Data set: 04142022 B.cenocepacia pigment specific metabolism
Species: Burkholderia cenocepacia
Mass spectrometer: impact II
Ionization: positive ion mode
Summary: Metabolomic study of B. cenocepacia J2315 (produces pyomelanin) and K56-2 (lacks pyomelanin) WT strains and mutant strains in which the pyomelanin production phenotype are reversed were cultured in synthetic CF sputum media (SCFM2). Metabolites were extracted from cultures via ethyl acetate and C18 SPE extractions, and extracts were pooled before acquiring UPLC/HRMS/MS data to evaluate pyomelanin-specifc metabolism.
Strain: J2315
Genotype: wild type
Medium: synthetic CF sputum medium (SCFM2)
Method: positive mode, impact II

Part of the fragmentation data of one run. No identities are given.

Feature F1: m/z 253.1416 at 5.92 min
251.1262 <11>  253.1415 <100>

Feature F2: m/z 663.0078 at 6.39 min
243.9931 <9>  252.0153 <4>  267.0032 <2>  271.9870 <5>
284.0044 <4>  285.0135 <4>  286.0027 <67>  287.0057 <10>
287.9992 <6>  313.9982 <54>  315.0002 <8>  315.9955 <5>
332.0081 <100>  333.0111 <14>  334.0051 <10>

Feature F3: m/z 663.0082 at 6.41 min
243.9919 <9>  252.0163 <3>  267.0026 <2>  271.9851 <4>
284.0048 <3>  285.0104 <4>  286.0028 <66>  287.0055 <10>
288.0007 <7>  313.9975 <52>  314.9993 <7>  315.9935 <6>
332.0080 <100>  333.0112 <12>  334.0061 <11>

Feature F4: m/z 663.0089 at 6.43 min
243.9922 <11>  252.0156 <3>  271.9868 <4>  284.0050 <4>
285.0135 <4>  286.0028 <71>  287.0048 <9>  288.0001 <6>
313.9978 <50>  315.0016 <9>  315.9947 <5>  332.0082 <100>
333.0117 <14>  334.0043 <9>

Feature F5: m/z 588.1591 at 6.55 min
207.0346 <6>  208.0428 <13>  291.1438 <6>  544.1710 <8>
588.1573 <100>

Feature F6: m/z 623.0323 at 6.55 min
125.9913 <8>  269.9375 <9>  274.9327 <7>  278.1708 <6>
287.9467 <9>  289.9430 <11>  290.9285 <8>  291.9393 <11>
331.9536 <21>  333.9481 <8>  351.9608 <18>  352.9442 <7>
353.9565 <10>  373.9695 <9>  393.9715 <39>  413.9763 <20>
415.9723 <18>  455.9880 <29>  475.9931 <29>  477.9893 <40>
540.0077 <80>  541.0060 <11>  558.0156 <27>  623.0326 <100>

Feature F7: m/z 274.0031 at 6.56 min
144.0447 <13>  178.9870 <8>  181.0026 <12>  184.9976 <5>
206.9806 <6>  207.9891 <13>  212.9742 <8>  216.9693 <7>
223.0127 <7>  231.9922 <6>  239.9608 <18>  240.9690 <70>
241.9724 <7>  242.9639 <9>  255.9929 <100>  256.9953 <13>
257.9898 <11>  274.0032 <59>

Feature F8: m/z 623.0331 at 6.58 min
125.9919 <15>  248.9808 <7>  269.9373 <8>  274.9316 <7>
287.9464 <10>  289.9424 <15>  290.9276 <10>  311.9471 <7>
329.9589 <9>  331.9544 <26>  351.9590 <13>  353.9570 <10>
393.9720 <38>  413.9767 <19>  415.9734 <22>  455.9887 <23>
475.9940 <31>  477.9903 <39>  540.0065 <72>  541.0112 <9>
558.0184 <27>  623.0300 <100>

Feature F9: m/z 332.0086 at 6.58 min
167.9939 <6>  193.0198 <7>  195.9896 <11>  196.9969 <14>
198.0043 <9>  210.0052 <21>  211.0123 <12>  225.0266 <8>
228.9688 <56>  229.9707 <7>  237.9996 <8>  239.0069 <15>
240.9818 <5>  242.9834 <12>  243.9923 <96>  244.9955 <12>
245.9880 <10>  252.0152 <6>  258.0080 <9>  270.9799 <37>
286.0031 <100>  287.0049 <17>  288.0025 <10>  313.9991 <15>
330.0302 <6>  332.0081 <75>

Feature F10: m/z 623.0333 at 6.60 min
125.9915 <8>  186.9637 <5>  267.9420 <6>  269.9375 <9>
287.9491 <6>  289.9432 <15>  290.9275 <7>  291.9402 <11>
309.9505 <6>  331.9537 <22>  351.9610 <11>  353.9577 <7>
373.9644 <6>  393.9701 <33>  413.9778 <17>  415.9736 <17>
455.9873 <18>  475.9948 <24>  477.9886 <38>  540.0065 <60>
541.0106 <8>  558.0175 <24>  623.0314 <100>

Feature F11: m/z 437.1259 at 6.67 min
181.0859 <10>  258.0483 <16>  388.1331 <100>  389.1345 <20>
390.1281 <47>  391.1296 <14>  418.1228 <45>  419.1257 <10>

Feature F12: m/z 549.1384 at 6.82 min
231.9918 <2>  243.9862 <4>  259.0098 <4>  274.0030 <6>
290.1377 <1>  341.1240 <3>  359.1370 <4>  399.1134 <3>
413.1296 <3>  415.1436 <2>  427.1045 <2>  437.1267 <2>
441.1179 <9>  442.1248 <4>  443.1350 <2>  469.0995 <7>
470.0996 <4>  471.0991 <2>  473.0775 <6>  474.0830 <2>
475.1082 <2>  483.1130 <2>  485.0793 <2>  485.1315 <2>
489.1270 <7>  490.1286 <2>  501.0731 <15>  501.1417 <3>
502.0779 <4>  503.0694 <2>  503.1285 <2>  515.0873 <3>
531.1183 <16>  532.1219 <5>  533.1157 <3>  549.1379 <100>

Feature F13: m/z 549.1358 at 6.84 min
243.9870 <4>  259.0098 <4>  274.0032 <2>  341.1255 <4>
359.1356 <5>  399.1118 <5>  409.1409 <2>  413.1291 <3>
415.1438 <2>  427.1028 <4>  437.1278 <5>  441.1123 <11>
442.1259 <4>  443.1373 <2>  455.1356 <4>  469.1014 <13>
470.0973 <6>  471.0955 <2>  473.0773 <9>  474.0808 <3>
475.1116 <4>  483.1158 <3>  485.1299 <2>  487.0992 <3>
489.1246 <7>  501.0727 <23>  501.1451 <4>  502.0765 <6>
503.0733 <3>  503.1236 <3>  515.0896 <3>  519.1005 <2>
531.1193 <21>  532.1216 <7>  533.1171 <3>  549.1365 <100>

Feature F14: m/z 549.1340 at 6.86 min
243.9860 <3>  259.0103 <3>  291.1449 <2>  341.1260 <4>
359.1363 <4>  399.1128 <3>  409.1410 <2>  413.1276 <2>
414.1331 <2>  415.1447 <2>  437.1278 <6>  438.1334 <2>
441.1096 <12>  442.1056 <5>  451.1425 <2>  455.1297 <5>
469.0996 <13>  470.0981 <7>  471.0978 <3>  473.0781 <12>
474.0828 <4>  475.1111 <2>  483.1173 <4>  485.0809 <2>
487.0998 <2>  488.1015 <2>  489.1262 <5>  501.0733 <30>
502.0757 <8>  503.0702 <3>  503.1265 <3>  515.0889 <4>
531.1189 <28>  532.1208 <7>  533.1172 <4>  549.1328 <100>

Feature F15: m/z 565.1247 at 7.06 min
308.2232 <7>  359.1180 <100>  360.1218 <12>  374.1410 <6>
427.1410 <5>  453.1241 <11>  457.1027 <12>  475.1153 <7>
489.1258 <7>  563.3062 <25>  565.1241 <96>

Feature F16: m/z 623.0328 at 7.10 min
125.9915 <12>  240.9987 <47>  269.9363 <10>  287.9482 <12>
289.9449 <16>  290.9289 <10>  291.1462 <29>  309.9525 <8>
331.9540 <25>  351.9601 <18>  353.9587 <12>  393.9707 <33>
413.9767 <25>  415.9706 <20>  455.9892 <27>  475.9920 <36>
477.9891 <44>  540.0063 <81>  541.0089 <12>  558.0165 <24>
623.0316 <100>

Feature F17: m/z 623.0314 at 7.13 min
125.9914 <12>  181.0860 <9>  240.9992 <10>  269.9382 <13>
289.9442 <16>  291.1463 <14>  291.9399 <10>  331.9550 <26>
333.9513 <10>  351.9590 <19>  352.9418 <8>  393.9719 <39>
413.9768 <25>  415.9713 <18>  455.9875 <32>  457.9864 <10>
475.9943 <33>  477.9890 <44>  540.0062 <87>  558.0172 <26>
623.0299 <100>

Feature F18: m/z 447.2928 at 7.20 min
137.0459 <26>  354.0361 <3>  387.0180 <3>  447.2930 <100>

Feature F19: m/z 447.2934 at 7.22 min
137.0460 <16>  354.0382 <4>  447.2927 <100>

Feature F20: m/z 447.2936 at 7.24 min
137.0462 <14>  354.0365 <6>  387.0151 <2>  447.2928 <100>

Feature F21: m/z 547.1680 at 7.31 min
181.0860 <100>  182.0897 <9>  201.0791 <2>  232.0977 <15>
284.0532 <14>  291.1451 <2>  299.0599 <19>  300.0646 <3>
332.0407 <5>  347.0630 <62>  348.0661 <11>  349.0630 <3>
363.2253 <3>  515.1422 <9>  516.1439 <3>  517.1219 <3>
547.1680 <98>

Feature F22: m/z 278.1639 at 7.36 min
81.0695 <73>  95.0851 <73>  149.0228 <100>

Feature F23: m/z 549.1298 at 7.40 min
181.0863 <63>  182.0899 <7>  201.0777 <2>  232.0974 <11>
284.0518 <5>  291.1450 <4>  299.0601 <7>  300.0316 <5>
347.0638 <15>  348.0659 <5>  349.0609 <4>  363.0413 <23>
364.0445 <4>  365.0379 <4>  427.1438 <5>  441.1598 <7>
459.1165 <9>  473.1319 <15>  474.1400 <24>  475.1420 <7>
521.1335 <6>  531.1182 <3>  547.1680 <21>  549.1292 <100>

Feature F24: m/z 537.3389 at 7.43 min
279.1572 <100>  280.1606 <18>  281.1725 <19>

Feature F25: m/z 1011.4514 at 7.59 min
153.0654 <3>  181.0614 <3>  196.1086 <9>  208.1084 <2>
209.0923 <23>  210.0938 <3>  222.1235 <4>  224.1037 <10>
226.1190 <25>  227.1225 <3>  236.1030 <10>  236.1377 <3>
237.0876 <7>  250.1190 <4>  254.1141 <37>  255.1177 <4>
264.1347 <4>  280.1657 <4>  282.1451 <5>  308.1608 <9>
310.1396 <2>  376.1622 <4>  395.1662 <3>  431.2046 <5>
432.1942 <3>  449.2144 <36>  450.2185 <8>  459.1976 <6>
477.2102 <11>  478.2132 <3>  487.2302 <3>  694.2933 <2>
702.3221 <5>  712.3060 <2>  730.3125 <3>  1011.4502 <100>

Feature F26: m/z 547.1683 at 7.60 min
181.0860 <83>  182.0890 <9>  232.0975 <17>  284.0518 <11>
298.0517 <5>  299.0595 <11>  332.0388 <5>  347.0635 <66>
348.0652 <12>  455.1410 <11>  515.1431 <7>  517.1199 <5>
547.1672 <100>

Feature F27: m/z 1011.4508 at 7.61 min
153.0669 <4>  181.0602 <2>  196.1084 <10>  208.1078 <3>
209.0923 <23>  222.1245 <4>  224.1034 <8>  226.1193 <27>
227.1218 <4>  236.1040 <9>  236.1386 <3>  237.0873 <7>
250.1189 <5>  254.1140 <38>  255.1171 <5>  264.1350 <2>
280.1666 <3>  282.1449 <5>  308.1617 <8>  310.1413 <3>
376.1630 <4>  393.1901 <2>  395.1704 <4>  431.2069 <5>
432.1942 <3>  449.2153 <31>  450.2183 <8>  459.2000 <7>
477.2096 <8>  478.2128 <2>  487.2299 <2>  684.3099 <2>
702.3209 <4>  712.3044 <3>  730.3156 <5>  1011.4521 <100>

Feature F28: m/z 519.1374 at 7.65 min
118.9978 <5>  123.0666 <30>  139.0211 <3>  146.9935 <3>
167.0161 <3>  180.9955 <24>  181.0857 <10>  199.0067 <9>
201.0041 <76>  202.0075 <5>  203.0008 <4>  213.9772 <3>
228.9992 <13>  230.1172 <5>  245.1045 <6>  261.0990 <6>
275.1155 <7>  291.1457 <100>  292.1494 <14>  317.0537 <7>
517.1589 <8>  519.1368 <81>

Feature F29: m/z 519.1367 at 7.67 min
118.9985 <3>  123.0662 <42>  124.0702 <5>  146.9931 <5>
167.0154 <4>  180.9958 <24>  181.0858 <14>  199.0067 <14>
201.0041 <100>  202.0071 <8>  228.9996 <11>  230.1156 <5>
245.1039 <8>  258.1124 <5>  261.0993 <10>  275.1149 <9>
291.1459 <94>  292.1493 <13>  295.1145 <5>  317.0545 <8>
517.1570 <6>  519.1365 <95>

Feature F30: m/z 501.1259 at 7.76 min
279.1570 <11>  426.1399 <4>  454.1311 <11>  471.0802 <29>
472.0819 <6>  485.0949 <6>  501.1257 <100>

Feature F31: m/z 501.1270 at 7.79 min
279.1571 <12>  393.1536 <5>  426.1343 <4>  440.0974 <5>
443.0840 <5>  454.1310 <10>  471.0809 <30>  472.0841 <7>
485.0956 <6>  486.0995 <5>  501.1253 <100>

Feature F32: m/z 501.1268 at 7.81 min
279.1581 <17>  281.1719 <7>  393.1552 <5>  440.0966 <5>
443.0839 <4>  454.1295 <8>  458.1105 <5>  471.0776 <28>
472.0812 <8>  485.0951 <5>  486.0981 <5>  501.1246 <100>

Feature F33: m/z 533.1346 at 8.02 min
89.0589 <1>  424.1017 <1>  439.1241 <5>  451.1433 <2>
457.0838 <9>  458.0853 <2>  469.1007 <2>  470.1048 <1>
472.1061 <2>  473.0772 <2>  475.0917 <4>  485.1319 <16>
486.1360 <5>  487.0934 <3>  489.1073 <2>  499.0952 <3>
500.1015 <2>  503.0877 <29>  504.0909 <7>  505.0874 <3>
517.1038 <9>  518.1078 <5>  519.1063 <3>  533.1339 <100>

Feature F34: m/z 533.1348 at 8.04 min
279.1562 <1>  365.0550 <1>  366.0632 <1>  439.1268 <6>
440.1320 <2>  442.0615 <1>  451.1432 <2>  455.0844 <1>
457.0828 <9>  458.0856 <3>  459.0826 <1>  469.1011 <2>
471.1044 <2>  472.1062 <3>  473.0391 <1>  473.0791 <2>
475.0918 <3>  476.0945 <1>  484.1235 <1>  485.1316 <15>
486.1328 <4>  487.0948 <2>  489.1100 <2>  499.0924 <4>
500.0977 <2>  503.0879 <28>  504.0911 <7>  505.0891 <4>
517.1030 <10>  518.1102 <4>  519.1080 <1>  533.1336 <100>

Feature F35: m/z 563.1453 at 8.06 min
181.0861 <77>  182.0899 <7>  201.0784 <3>  232.0976 <15>
300.0298 <16>  315.0382 <2>  332.9933 <3>  348.0180 <3>
363.0413 <65>  364.0432 <11>  365.0384 <8>  531.1188 <10>
532.1201 <3>  563.1444 <100>

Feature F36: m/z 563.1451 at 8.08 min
181.0860 <100>  182.0898 <10>  201.0785 <3>  232.0974 <18>
300.0298 <17>  301.0308 <3>  302.0276 <2>  315.0378 <4>
332.9935 <5>  348.0165 <4>  363.0406 <97>  364.0433 <18>
365.0383 <10>  501.0721 <2>  517.1042 <3>  531.1197 <12>
532.1220 <3>  533.1033 <4>  563.1445 <92>

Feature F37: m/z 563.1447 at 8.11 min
181.0860 <92>  182.0896 <9>  201.0781 <3>  232.0969 <18>
233.1013 <2>  300.0293 <18>  301.0312 <3>  302.0262 <2>
315.0373 <4>  332.9934 <5>  348.0168 <4>  363.0405 <97>
364.0434 <19>  365.0370 <11>  501.0723 <3>  517.1033 <3>
531.1188 <14>  532.1218 <3>  533.1035 <5>  563.1448 <100>

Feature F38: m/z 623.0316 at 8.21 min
125.9906 <12>  186.9628 <7>  269.9377 <9>  287.9468 <10>
289.9428 <17>  290.9281 <12>  331.9540 <24>  351.9603 <19>
373.9629 <8>  393.9715 <40>  395.9673 <9>  413.9776 <29>
415.9738 <21>  455.9878 <25>  475.9937 <28>  477.9904 <45>
540.0070 <68>  548.1210 <13>  558.0184 <29>  623.0306 <100>

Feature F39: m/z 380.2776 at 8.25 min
166.0838 <17>  380.2772 <100>

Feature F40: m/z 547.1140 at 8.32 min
434.1584 <34>  435.1627 <7>  437.0945 <4>  439.1407 <4>
451.1084 <3>  467.1387 <99>  468.1421 <27>  469.1378 <7>
485.0942 <12>  500.1183 <15>  501.1227 <4>  547.1133 <100>
